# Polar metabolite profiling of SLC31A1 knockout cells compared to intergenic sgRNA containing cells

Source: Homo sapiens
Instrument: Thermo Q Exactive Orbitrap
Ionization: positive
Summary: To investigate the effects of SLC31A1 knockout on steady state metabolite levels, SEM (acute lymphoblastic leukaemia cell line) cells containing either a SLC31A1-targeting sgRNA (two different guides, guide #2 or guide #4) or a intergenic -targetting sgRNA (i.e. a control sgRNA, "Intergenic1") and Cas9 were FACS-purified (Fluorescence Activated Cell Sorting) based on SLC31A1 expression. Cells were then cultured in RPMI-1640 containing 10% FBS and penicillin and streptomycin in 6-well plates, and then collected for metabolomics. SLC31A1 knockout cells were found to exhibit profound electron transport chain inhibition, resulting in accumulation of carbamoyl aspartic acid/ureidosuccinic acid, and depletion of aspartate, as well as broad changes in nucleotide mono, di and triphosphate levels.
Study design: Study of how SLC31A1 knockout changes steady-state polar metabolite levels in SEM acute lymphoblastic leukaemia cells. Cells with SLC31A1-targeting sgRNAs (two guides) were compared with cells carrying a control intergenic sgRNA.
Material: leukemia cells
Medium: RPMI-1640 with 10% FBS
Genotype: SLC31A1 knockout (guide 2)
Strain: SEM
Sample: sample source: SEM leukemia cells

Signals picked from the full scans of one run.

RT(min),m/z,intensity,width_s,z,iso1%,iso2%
0.28,103.087,3.3e5,11,-,-,-
0.51,85.076,8.4e5,5,-,-,-
0.51,103.087,2.4e5,9,-,-,-
0.81,172.133,1.0e6,27,-,-,-
0.81,85.076,5.9e5,9,-,-,-
0.81,103.087,2.0e5,9,-,-,-
1.12,85.076,7.8e5,7,-,-,-
1.12,238.199,2.2e5,71,-,-,-
1.12,126.103,9.9e4,9,-,-,-
1.16,103.087,2.6e5,9,-,-,-
1.16,119.082,1.4e5,7,-,-,-
1.28,146.980,1.5e5,84,-,-,-
1.40,144.982,3.0e5,88,-,-,-
1.46,199.217,1.1e5,33,-,-,-
1.50,605.550,5.5e5,10,1,47,-
1.50,814.559,3.9e5,15,-,-,-
1.50,884.542,3.8e5,8,1,77,-
1.50,625.518,3.6e5,9,-,-,-
1.50,385.273,2.7e5,7,-,-,-
1.50,211.180,2.4e5,43,-,-,-
1.50,932.620,1.6e5,6,-,-,-
1.52,87.623,1.1e6,5,-,-,-
1.52,887.562,9.0e5,8,1,57,28
1.52,885.366,8.8e5,8,1,43,-
1.52,902.573,7.3e5,10,1,47,-
1.52,840.571,6.3e5,9,-,-,-
1.52,90.065,6.3e5,6,-,-,-
1.52,812.543,4.9e5,10,1,48,-
1.52,749.528,4.5e5,18,-,-,-
1.52,762.528,4.3e5,22,1,58,-
1.52,869.370,3.9e5,10,1,69,-
1.52,577.518,3.2e5,9,-,-,-
1.52,558.434,2.7e5,8,-,-,-
1.52,656.337,2.7e5,7,-,-,-
1.52,92.508,2.5e5,7,-,-,-
1.52,774.541,2.1e5,7,-,-,-
1.52,100.509,1.9e5,6,-,-,-
1.52,87.839,1.9e5,7,-,-,-
1.52,630.552,1.7e5,5,-,-,-
1.54,663.453,1.2e6,10,1,54,-
1.54,680.478,9.2e5,9,1,47,-
1.54,776.553,8.1e5,22,-,-,-
1.54,538.519,7.2e5,8,1,32,-
1.54,688.264,7.2e5,8,1,30,-
1.54,700.570,5.1e5,17,-,-,-
1.54,544.418,5.0e5,10,-,-,-
1.54,90.177,4.8e5,6,-,-,-
1.54,89.618,4.7e5,5,-,-,-
1.54,648.270,4.6e5,9,-,-,-
1.54,411.361,4.1e5,12,-,-,-
1.54,693.327,3.0e5,9,-,-,-
1.54,81.505,3.0e5,8,-,-,-
1.54,84.396,2.9e5,5,-,-,-
1.54,92.844,2.3e5,5,-,-,-
1.54,644.239,2.0e5,5,-,-,-
1.54,638.570,1.9e5,6,-,-,-
1.54,668.400,1.8e5,6,-,-,-
1.54,816.574,1.1e5,6,-,-,-
1.56,858.596,1.0e6,14,1,48,-
1.56,691.311,1.0e6,8,-,-,-
1.56,830.567,9.9e5,15,1,63,-
1.56,692.294,9.8e5,9,1,26,-
1.56,882.601,7.7e5,7,1,49,-
1.56,880.584,7.2e5,10,1,64,-
1.56,788.542,6.5e5,15,1,43,-
1.56,822.598,6.0e5,12,1,68,-
1.56,740.520,5.6e5,23,1,59,-
1.56,78.174,5.5e5,7,-,-,-
1.56,89.953,5.4e5,8,-,-,-
1.56,684.200,5.4e5,10,-,-,-
1.56,884.612,4.6e5,9,-,-,-
1.56,778.536,4.5e5,20,-,-,-
1.56,520.509,4.4e5,10,-,-,-
1.56,823.638,3.6e5,20,-,-,-
1.56,531.407,3.5e5,9,-,-,-
1.56,87.062,2.7e5,5,-,-,-
1.56,92.956,2.5e5,9,-,-,-
1.56,92.620,2.4e5,8,-,-,-
1.56,806.601,2.4e5,10,-,-,-
1.56,887.402,2.3e5,7,-,-,-
1.56,852.552,2.2e5,8,-,-,-
1.56,686.570,1.9e5,7,-,-,-
1.56,339.289,1.9e5,7,-,-,-
1.58,860.612,1.1e6,17,1,60,-
1.58,87.511,1.1e6,20,-,-,-
1.58,89.842,1.0e6,15,-,-,-
1.58,778.571,1.0e6,24,1,58,-
1.58,90.066,1.0e6,7,-,-,-
1.58,190.050,1.0e6,10,-,-,-
1.58,646.255,8.3e5,9,1,24,-
1.58,774.633,7.7e5,25,-,-,-
1.58,87.734,7.1e5,10,-,-,-
1.58,748.523,6.6e5,12,-,-,-
1.58,84.507,6.3e5,7,-,-,-
1.58,764.520,5.9e5,16,1,60,-
1.58,86.951,5.6e5,9,-,-,-
1.58,121.028,5.0e5,8,-,-,-
1.58,92.732,4.8e5,10,-,-,-
1.58,81.505,4.6e5,9,-,-,-
1.58,738.541,4.4e5,23,-,-,-
1.58,167.034,4.4e5,9,-,-,-
1.58,92.508,4.3e5,13,-,-,-
1.58,819.607,4.2e5,10,-,-,-
1.58,610.182,4.0e5,9,1,63,-
1.58,82.951,4.0e5,12,-,-,-
1.58,630.260,3.7e5,6,-,-,-
1.58,81.617,3.7e5,17,-,-,-
1.58,878.567,3.4e5,12,1,64,-
1.58,890.659,3.1e5,8,-,-,-
1.58,336.326,3.1e5,28,-,-,-
1.58,765.559,2.8e5,7,-,-,-
1.58,429.372,2.7e5,7,-,-,-
1.58,532.440,2.6e5,8,-,-,-
1.58,89.729,2.5e5,12,-,-,-
1.58,90.290,2.5e5,13,-,-,-
1.58,928.590,2.3e5,9,-,-,-
1.58,888.643,2.1e5,10,-,-,-
1.58,740.556,2.1e5,9,-,-,-
1.58,828.644,1.9e5,6,-,-,-
1.58,74.920,1.7e5,6,-,-,-
1.58,85.170,1.5e5,6,-,-,-
1.60,820.619,1.0e6,18,1,58,-
1.60,338.341,9.2e5,13,1,31,-
1.60,84.284,8.3e5,16,-,-,-
1.60,797.585,7.8e5,17,-,-,-
1.60,754.534,6.9e5,20,1,59,-
1.60,685.201,5.3e5,9,1,58,-
1.60,864.640,4.9e5,21,1,63,-
1.60,89.618,4.8e5,7,-,-,-
1.60,712.525,4.8e5,15,-,-,-
1.60,87.175,4.4e5,13,-,-,-
1.60,821.586,3.8e5,14,-,-,-
1.60,530.403,3.3e5,8,-,-,-
1.60,690.280,3.3e5,7,-,-,-
1.60,728.520,3.1e5,10,-,-,-
1.60,825.617,2.8e5,9,-,-,-
1.60,78.285,2.5e5,6,-,-,-
1.60,82.727,2.2e5,7,-,-,-
1.60,736.525,1.9e5,9,-,-,-
1.62,798.597,1.1e6,20,1,49,-
1.62,720.551,1.1e6,21,-,-,-
1.62,840.641,7.0e5,22,-,-,-
1.62,369.351,6.4e5,11,-,-,-
1.62,277.179,6.0e5,22,-,-,-
1.62,742.572,4.1e5,18,-,-,-
1.62,818.568,3.7e5,9,-,-,-
1.62,803.632,3.3e5,12,-,-,-
1.62,779.539,2.6e5,9,-,-,-
1.64,125.000,1.1e6,17,-,-,-
1.64,780.586,8.5e5,22,1,46,-
1.64,748.615,8.0e5,26,1,41,-
1.64,87.734,6.8e5,9,-,-,-
1.64,771.568,6.4e5,21,-,-,-
1.64,822.633,6.2e5,18,-,-,-
1.64,689.557,6.1e5,16,-,-,-
1.64,420.332,4.8e5,8,-,-,-
1.64,692.521,4.1e5,9,-,-,-
1.64,755.572,3.3e5,9,-,-,-
1.64,226.180,2.8e5,10,-,-,-
1.64,86.066,2.2e5,13,-,-,-
1.66,791.622,1.1e6,18,-,-,-
1.66,863.628,8.3e5,24,-,-,-
1.66,818.603,7.9e5,18,-,-,-
1.66,690.539,6.7e5,17,1,67,-
1.66,820.581,6.1e5,17,-,-,-
1.66,702.537,5.7e5,18,-,-,-
1.66,165.079,5.6e5,16,-,-,-
1.66,716.521,5.5e5,20,-,-,-
1.66,388.211,4.2e5,10,-,-,-
1.66,84.618,4.1e5,24,-,-,-
1.66,339.216,3.2e5,9,-,-,-
1.66,313.329,3.1e5,18,-,-,-
1.66,84.731,3.1e5,15,-,-,-
1.66,285.225,3.1e5,10,-,-,-
1.66,78.503,3.0e5,20,-,-,-
1.66,365.207,2.7e5,7,-,-,-
1.66,87.063,2.4e5,7,-,-,-
1.66,482.405,2.3e5,6,-,-,-
1.68,720.586,1.1e6,20,-,-,-
1.68,716.557,9.7e5,17,1,58,-
1.68,84.507,8.4e5,20,-,-,-
1.68,449.148,7.5e5,11,-,-,-
1.68,87.398,5.6e5,21,-,-,-
1.68,208.178,5.3e5,19,-,-,-
1.68,866.658,4.0e5,12,-,-,-
1.68,81.392,3.2e5,13,-,-,-
1.68,648.628,2.5e5,14,-,-,-
1.70,315.140,1.0e6,7,-,-,-
1.70,78.174,7.3e5,10,-,-,-
1.70,313.321,7.1e5,13,-,-,-
1.70,692.556,7.0e5,23,-,-,-
1.70,722.509,6.0e5,20,-,-,-
1.70,775.636,5.7e5,25,-,-,-
1.70,568.217,4.2e5,9,-,-,-
1.70,365.135,4.2e5,22,-,-,-
1.70,771.605,4.2e5,23,-,-,-
1.70,87.509,3.9e5,10,-,-,-
1.70,280.162,3.8e5,10,-,-,-
1.70,92.732,3.6e5,10,-,-,-
1.70,85.394,3.2e5,15,-,-,-
